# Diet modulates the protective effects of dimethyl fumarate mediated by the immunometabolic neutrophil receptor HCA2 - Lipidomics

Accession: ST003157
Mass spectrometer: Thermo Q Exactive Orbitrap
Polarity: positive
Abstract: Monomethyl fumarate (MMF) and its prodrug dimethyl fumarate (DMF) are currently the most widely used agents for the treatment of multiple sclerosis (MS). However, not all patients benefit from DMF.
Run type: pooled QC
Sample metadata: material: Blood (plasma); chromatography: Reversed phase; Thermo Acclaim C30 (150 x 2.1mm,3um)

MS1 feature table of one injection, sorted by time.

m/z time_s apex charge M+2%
1179.832 508 5.5e6 2 -
1231.330 508 5.4e6 2 -
1634.612 508 4.4e6 1 -
1702.096 508 4.2e6 1 56
1582.613 508 3.7e6 2 -
1986.391 508 3.6e6 - -
844.521 508 3.6e6 1 -
1428.121 508 3.2e6 1 -
1599.104 508 3.2e6 1 57
1986.895 508 2.8e6 - -
1213.826 508 2.3e6 2 -
1407.143 508 2.3e6 - -
1128.333 508 2.3e6 2 -
1566.116 508 1.9e6 - -
685.561 508 1.9e6 1 -
1598.106 508 1.7e6 - -
2441.679 508 1.6e6 - -
666.482 508 1.4e6 - -
1652.091 508 1.4e6 1 -
777.049 508 1.4e6 2 -
1162.329 508 1.4e6 2 -
817.558 508 1.3e6 2 -
1577.128 508 1.3e6 - -
1220.339 508 1.2e6 2 -
1574.108 508 1.1e6 - -
1247.819 508 9.2e5 2 -
790.574 508 8.9e5 1 -
1196.324 508 8.1e5 - -
1299.316 508 7.1e5 2 -
594.485 508 4.6e5 - -
793.542 510 2.5e6 - -
1648.119 510 1.8e6 - -
1244.339 510 1.7e6 2 -
1596.121 510 1.6e6 2 -
716.555 510 1.2e6 - -
1625.119 510 1.1e6 - -
1515.105 510 1.0e6 - -
741.530 510 9.6e5 1 -
1622.101 510 9.2e5 2 -
806.422 510 8.7e5 - -
1274.321 510 8.2e5 - -
1222.822 510 6.5e5 - -
1681.102 510 6.4e5 1 -
1691.100 510 5.3e5 - -
1771.083 510 5.3e5 - -
776.577 514 3.2e6 1 -
1512.091 514 3.2e6 - -
1557.130 514 2.3e6 1 57
802.593 514 2.1e6 1 -
1535.079 514 2.0e6 - -
832.500 514 1.6e6 - -
1193.343 514 1.3e6 2 -
1536.160 514 1.2e6 1 -
836.590 514 1.1e6 - -
1728.110 514 9.9e5 1 -
910.549 514 8.9e5 - -
865.619 514 8.5e5 1 -
1678.101 514 6.9e5 1 -
830.057 514 4.4e5 - -
599.502 516 2.8e6 1 -
1686.141 516 1.1e6 1 -
1545.208 516 9.4e5 1 -
764.559 516 3.2e5 - -
922.551 519 3.7e6 1 20
737.640 519 3.2e6 - -
1566.195 519 2.0e6 1 48
796.508 519 1.1e6 1 -
1400.825 519 9.6e5 1 -
870.542 519 9.4e5 1 -
1560.095 521 2.1e6 - -
828.613 521 1.9e6 1 -
627.533 521 4.6e5 - -
625.518 524 2.2e6 1 -
814.570 524 1.7e6 - -
613.518 524 1.2e6 - -
826.595 524 9.6e5 - -
841.567 524 9.4e5 - -
1464.096 526 2.3e6 - -
1952.887 529 5.1e6 - -
623.503 529 3.8e6 1 -
1654.097 529 3.6e6 1 -
1592.594 529 3.6e6 - -
1170.823 529 3.3e6 - -
820.525 529 3.3e6 1 -
1561.101 529 2.5e6 - -
1610.108 529 2.3e6 - -
1488.091 529 2.0e6 1 -
796.583 529 1.7e6 1 -
874.541 529 1.6e6 - -
1965.895 532 5.4e6 2 -
2347.692 532 5.2e6 - -
2356.678 532 5.0e6 1 89
2012.384 532 4.2e6 - -
2357.176 532 4.0e6 1 -
1621.107 532 3.7e6 - -
2344.668 532 3.6e6 1 -
794.056 532 3.2e6 2 -
2360.671 532 3.2e6 - -
1229.829 532 3.1e6 1 -
2348.184 532 2.5e6 - -
